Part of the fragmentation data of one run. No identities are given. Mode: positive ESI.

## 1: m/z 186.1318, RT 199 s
75.0252=13 / 84.9598=4 / 89.0426=7 / 98.9855=5 / 127.0914=35 / 145.1040=25 / 157.0951=6 / 163.1141=100 / 172.0129=11 / 181.1252=21

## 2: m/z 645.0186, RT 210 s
239.1806=34 / 272.8980=30 / 276.9969=29 / 323.1546=42 / 417.3234=36 / 419.7630=34 / 472.3015=48 / 479.0543=57 / 509.3881=29 / 645.0194=100

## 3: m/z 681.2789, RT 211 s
299.1379=77 / 300.1376=31 / 305.1117=13 / 411.1533=17 / 429.1687=100 / 430.1722=23 / 431.1679=18 / 530.2168=11 / 590.2273=11 / 681.2884=14

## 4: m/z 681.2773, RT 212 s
288.0970=8 / 299.1381=100 / 300.1492=7 / 347.1309=8 / 428.1790=13 / 429.1655=52 / 430.1694=13 / 637.0684=7 / 649.2552=13 / 650.2578=8

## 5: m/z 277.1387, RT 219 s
80.9473=4 / 99.9836=5 / 133.0882=4 / 201.0460=6 / 212.9440=3 / 236.9652=4 / 248.9206=4 / 263.9341=5 / 275.2229=3 / 277.1393=100

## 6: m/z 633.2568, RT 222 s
223.0594=8 / 255.1098=11 / 299.0999=10 / 299.1389=68 / 300.1348=12 / 301.1181=10 / 327.1311=10 / 427.1563=15 / 429.1614=12 / 633.2520=100

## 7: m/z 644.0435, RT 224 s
83.0200=76 / 132.0989=80 / 197.1057=78 / 203.0743=100 / 299.1361=62 / 299.1674=76 / 330.7537=71 / 436.8952=69 / 462.7935=67 / 606.2382=95

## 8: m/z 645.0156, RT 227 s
134.9578=27 / 295.3059=34 / 299.1372=100 / 300.1393=42 / 326.1264=39 / 413.0526=25 / 428.1598=56 / 462.8147=27 / 478.9409=24 / 645.0099=64

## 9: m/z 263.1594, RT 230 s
80.9459=9 / 173.0174=16 / 203.9703=7 / 205.0217=5 / 220.8609=6 / 263.1596=100

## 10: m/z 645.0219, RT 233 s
97.1013=58 / 156.9877=44 / 397.2971=46 / 400.2448=61 / 429.1571=49 / 446.1593=62 / 470.7835=63 / 511.2777=48 / 589.2048=61 / 645.0204=100

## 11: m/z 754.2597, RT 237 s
286.1263=10 / 299.1380=100 / 300.1414=25 / 450.1169=43 / 451.1256=10 / 468.1245=14 / 584.2625=80 / 585.2706=29 / 736.2411=10 / 737.2402=12

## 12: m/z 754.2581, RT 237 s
142.9339=10 / 299.1369=66 / 300.1478=22 / 317.0936=13 / 450.1085=27 / 468.1223=21 / 469.1230=11 / 584.2604=100 / 585.2582=32 / 586.2686=10

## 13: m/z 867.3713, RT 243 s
83.0215=8 / 215.0583=8 / 328.9262=7 / 437.1827=7 / 453.1020=8 / 453.1656=100 / 454.1743=35 / 455.1841=16 / 764.5192=10 / 839.6555=15

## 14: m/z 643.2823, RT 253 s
159.1150=10 / 198.9740=11 / 337.0964=10 / 463.2235=13 / 464.2186=9 / 518.8858=10 / 523.1835=12 / 585.2052=9 / 641.2535=11 / 643.2854=100

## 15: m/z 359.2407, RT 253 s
220.9250=11 / 221.1511=9 / 280.9800=9 / 302.2007=11 / 304.1114=7 / 335.0167=8 / 340.2664=9 / 342.2650=8 / 357.1956=9 / 359.2371=100

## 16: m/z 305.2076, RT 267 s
80.9487=11 / 95.0871=7 / 132.8852=8 / 284.9026=4 / 290.0973=6 / 305.2052=100

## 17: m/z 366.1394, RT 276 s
158.9629=40 / 170.1340=54 / 194.9983=56 / 237.9685=54 / 258.8656=37 / 271.0037=36 / 307.2358=37 / 319.0952=37 / 329.2062=100 / 363.1718=39

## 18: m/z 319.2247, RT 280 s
83.0835=7 / 177.0946=8 / 186.9656=5 / 196.1347=7 / 239.8678=4 / 276.1868=5 / 317.1944=5 / 319.2223=100

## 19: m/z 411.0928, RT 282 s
83.0202=8 / 137.1288=5 / 167.0206=4 / 226.0628=5 / 231.0289=4 / 255.1222=5 / 256.1122=5 / 353.2383=4 / 355.2651=5 / 411.0915=100

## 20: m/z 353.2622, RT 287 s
77.0050=19 / 83.0850=9 / 117.0746=10 / 129.0523=9 / 273.2290=11 / 313.2896=40 / 331.3028=100 / 332.3045=29 / 351.1549=10 / 353.2663=48

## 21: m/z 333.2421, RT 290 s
80.9479=6 / 171.0107=8 / 179.0675=9 / 194.9916=12 / 229.1575=16 / 233.1250=6 / 240.2637=16 / 260.1320=9 / 296.2668=7 / 333.2401=100

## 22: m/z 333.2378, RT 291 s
80.9482=18 / 103.0730=9 / 203.1499=9 / 209.1488=13 / 241.2695=11 / 242.2850=9 / 247.9285=10 / 251.1337=9 / 273.1813=9 / 333.2374=100

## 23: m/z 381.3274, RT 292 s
113.0182=13 / 127.0322=14 / 147.1046=8 / 167.1427=8 / 299.1823=9 / 321.2426=10 / 363.3229=12 / 365.2956=20 / 379.2770=18 / 381.3228=100

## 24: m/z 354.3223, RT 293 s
117.0744=12 / 121.0673=26 / 135.1060=12 / 227.2153=12 / 297.2832=17 / 311.2790=16 / 313.2943=44 / 331.2998=100 / 333.3058=13 / 349.3125=15

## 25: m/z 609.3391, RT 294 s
217.2062=11 / 243.2097=11 / 255.1936=9 / 309.1972=8 / 315.2244=8 / 406.7671=8 / 430.1893=8 / 489.0733=10 / 584.2974=9 / 609.3427=100

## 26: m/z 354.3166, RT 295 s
147.0811=14 / 261.2303=11 / 293.1659=12 / 295.2716=14 / 313.2897=41 / 331.3021=100 / 332.3043=37 / 338.3433=18 / 349.3129=23 / 354.3219=45

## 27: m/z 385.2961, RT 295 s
143.0139=7 / 147.0684=9 / 237.1125=7 / 252.0258=11 / 323.2500=4 / 341.9775=5 / 349.3083=9 / 383.2270=8 / 383.3177=7 / 385.2910=100

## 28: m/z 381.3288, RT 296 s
117.9634=9 / 239.1397=9 / 346.2738=10 / 356.2173=16 / 361.2463=8 / 363.3271=10 / 365.1975=9 / 373.0939=8 / 379.2604=21 / 381.3256=100

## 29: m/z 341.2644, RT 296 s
127.0763=11 / 221.8267=6 / 254.8174=6 / 281.7976=11 / 300.0175=4 / 325.2514=5 / 339.2577=9 / 341.2672=100

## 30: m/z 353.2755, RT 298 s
77.0096=12 / 95.0159=17 / 97.0464=22 / 111.1174=16 / 117.0713=26 / 127.0920=22 / 131.0868=14 / 147.0824=28 / 313.2899=23 / 331.3043=100

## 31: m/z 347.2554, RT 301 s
77.0059=15 / 207.1349=8 / 229.9904=11 / 263.1977=9 / 278.1884=11 / 279.2246=8 / 302.0109=14 / 305.9834=6 / 308.9564=8 / 347.2535=100

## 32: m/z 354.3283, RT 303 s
75.0261=8 / 77.0054=20 / 99.0591=8 / 129.0726=14 / 295.2885=13 / 310.3567=8 / 313.2932=19 / 314.3008=21 / 331.2993=100 / 332.3028=38

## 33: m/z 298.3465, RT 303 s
111.1148=10 / 113.0570=6 / 123.1160=8 / 126.1042=6 / 144.1073=7 / 175.1484=8 / 221.1856=18 / 243.8949=6 / 257.1486=8 / 298.3477=100

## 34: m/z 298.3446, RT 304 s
80.9492=8 / 123.0371=6 / 137.0951=7 / 143.0521=6 / 230.7574=8 / 245.2323=6 / 257.2496=5 / 271.0797=7 / 292.9182=6 / 298.3463=100

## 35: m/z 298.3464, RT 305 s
83.0825=9 / 155.0960=7 / 252.8562=13 / 258.2496=14 / 266.9960=6 / 279.2317=5 / 298.3467=100

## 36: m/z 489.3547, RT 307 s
96.9178=5 / 153.1247=11 / 171.1391=12 / 173.1478=5 / 431.0505=5 / 444.9218=5 / 487.1101=14 / 487.3064=6 / 487.3476=16 / 489.3511=100

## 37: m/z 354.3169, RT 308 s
75.0256=13 / 77.0044=12 / 131.0899=17 / 157.1054=13 / 157.1413=11 / 313.2902=47 / 331.3027=100 / 332.3043=12 / 337.2056=11 / 354.3221=51

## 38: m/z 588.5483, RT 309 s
259.1286=25 / 325.1208=26 / 333.2691=33 / 384.8504=27 / 407.3993=26 / 429.3320=31 / 476.2520=26 / 479.8468=25 / 555.3685=36 / 588.5510=100

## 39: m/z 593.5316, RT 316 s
245.2232=9 / 314.9658=5 / 533.3157=6 / 534.3418=5 / 575.5264=29 / 576.5161=11 / 577.5096=6 / 591.4203=5 / 591.4908=6 / 593.5361=100

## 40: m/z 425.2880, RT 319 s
80.9469=9 / 83.0872=7 / 223.2025=7 / 290.2540=7 / 364.3177=7 / 371.2233=7 / 387.3170=11 / 406.3409=9 / 407.2932=8 / 425.2883=100

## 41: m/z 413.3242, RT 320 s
83.0232=10 / 119.0814=9 / 220.1745=14 / 350.3076=11 / 393.3305=9 / 395.3571=11 / 397.3016=10 / 409.9328=11 / 411.3620=12 / 413.3263=100

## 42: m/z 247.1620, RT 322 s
124.0859=100 / 126.0336=6 / 148.0894=7 / 165.1108=14 / 175.1098=9 / 189.1196=12 / 203.1386=12 / 206.1341=9 / 217.0402=7 / 247.1628=18

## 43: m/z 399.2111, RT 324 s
100.0760=8 / 115.9654=9 / 123.0420=8 / 165.0222=9 / 218.0796=8 / 333.2841=11 / 379.3105=8 / 388.2461=8 / 397.3203=12 / 399.2127=100

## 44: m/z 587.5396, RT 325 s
177.1661=3 / 266.9124=3 / 295.1243=3 / 334.2798=3 / 399.3239=3 / 549.2988=4 / 584.4036=3 / 585.3641=4 / 585.4328=4 / 587.5471=100

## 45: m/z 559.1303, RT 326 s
299.0721=3 / 301.2108=14 / 302.2148=4 / 339.2528=9 / 357.0616=3 / 373.0915=3 / 514.9346=3 / 517.2722=4 / 557.3815=7 / 559.1318=100

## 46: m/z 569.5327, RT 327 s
213.0873=5 / 283.2826=10 / 299.2336=4 / 311.3135=5 / 549.4497=4 / 551.5197=5 / 567.3074=8 / 567.3650=7 / 567.5822=6 / 569.5350=100

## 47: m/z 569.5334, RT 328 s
175.0054=9 / 241.1098=9 / 257.3029=9 / 282.2689=11 / 327.3417=11 / 328.3396=16 / 534.3517=10 / 566.5634=28 / 567.3975=23 / 569.5323=100

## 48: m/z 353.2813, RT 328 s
75.0268=13 / 113.0784=16 / 127.0946=25 / 147.0835=23 / 167.1817=15 / 295.2690=31 / 313.2903=47 / 331.3002=100 / 332.3082=24 / 349.3190=22

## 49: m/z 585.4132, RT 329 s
117.0893=35 / 150.0979=34 / 184.0755=36 / 253.2188=38 / 295.2380=35 / 299.1328=54 / 300.1252=38 / 361.2336=59 / 582.5503=38 / 585.4117=100

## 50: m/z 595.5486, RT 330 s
131.0496=8 / 279.2267=7 / 327.2385=7 / 395.2057=7 / 535.3352=19 / 536.3335=10 / 557.4548=8 / 578.5428=23 / 593.4642=9 / 595.5488=100

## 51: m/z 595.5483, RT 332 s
80.9466=13 / 123.1146=15 / 215.0397=14 / 412.2129=13 / 417.0486=14 / 559.3381=20 / 576.4875=13 / 577.5396=15 / 592.2961=13 / 595.5530=100

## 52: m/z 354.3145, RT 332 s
77.0075=18 / 113.0770=21 / 125.1339=10 / 215.1756=10 / 295.2850=11 / 313.2920=44 / 314.2975=12 / 331.3019=100 / 332.2972=10 / 349.3090=13

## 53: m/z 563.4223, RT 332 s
282.2764=49 / 299.3078=22 / 300.3104=22 / 309.3312=24 / 310.3127=93 / 327.3344=19 / 339.2509=84 / 340.2493=13 / 561.4052=31 / 563.4276=100

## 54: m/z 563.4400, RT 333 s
281.2960=31 / 282.2791=53 / 284.1923=25 / 299.2963=30 / 309.3213=23 / 310.3107=100 / 327.3386=53 / 339.2441=89 / 340.2545=71 / 561.4252=35

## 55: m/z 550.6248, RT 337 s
155.0632=9 / 255.1219=8 / 285.2625=8 / 319.2257=10 / 325.2275=11 / 332.9768=10 / 381.2840=12 / 493.3195=8 / 511.3772=9 / 550.6313=100

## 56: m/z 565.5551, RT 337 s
281.2681=14 / 282.2800=59 / 297.2406=15 / 299.3079=45 / 309.3268=26 / 310.3061=28 / 311.3108=21 / 327.3352=20 / 339.2495=44 / 563.4230=100

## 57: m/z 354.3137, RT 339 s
77.0062=27 / 99.0613=12 / 127.0904=13 / 295.2867=12 / 313.2899=31 / 314.2917=12 / 331.3035=100 / 332.3020=52 / 349.3168=17 / 354.3188=28

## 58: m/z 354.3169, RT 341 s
75.0273=11 / 99.0610=12 / 111.0630=10 / 131.0865=16 / 295.2820=13 / 313.2903=28 / 331.3015=100 / 332.3064=30 / 349.3143=11 / 354.3189=57

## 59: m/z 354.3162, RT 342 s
77.0041=7 / 125.1352=7 / 147.0831=12 / 295.2782=24 / 296.2895=11 / 313.2918=30 / 331.3011=100 / 332.3055=19 / 349.3072=18 / 354.3193=41

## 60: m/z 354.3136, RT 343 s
76.0284=7 / 77.0062=11 / 107.0572=6 / 130.0778=6 / 140.9956=6 / 242.8505=6 / 313.2892=41 / 331.3015=100 / 332.3075=21 / 354.3153=43

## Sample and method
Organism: Homo sapiens
MS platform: maXis
Preparation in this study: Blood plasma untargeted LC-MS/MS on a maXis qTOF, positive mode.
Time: 005 min after dosing
Method: LC-MS/MS positive mode maXis
Material: blood plasma
Treatment: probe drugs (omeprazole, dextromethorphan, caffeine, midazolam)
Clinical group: after antibiotics
Title: INN - Drug Metabolism Blood
Keywords: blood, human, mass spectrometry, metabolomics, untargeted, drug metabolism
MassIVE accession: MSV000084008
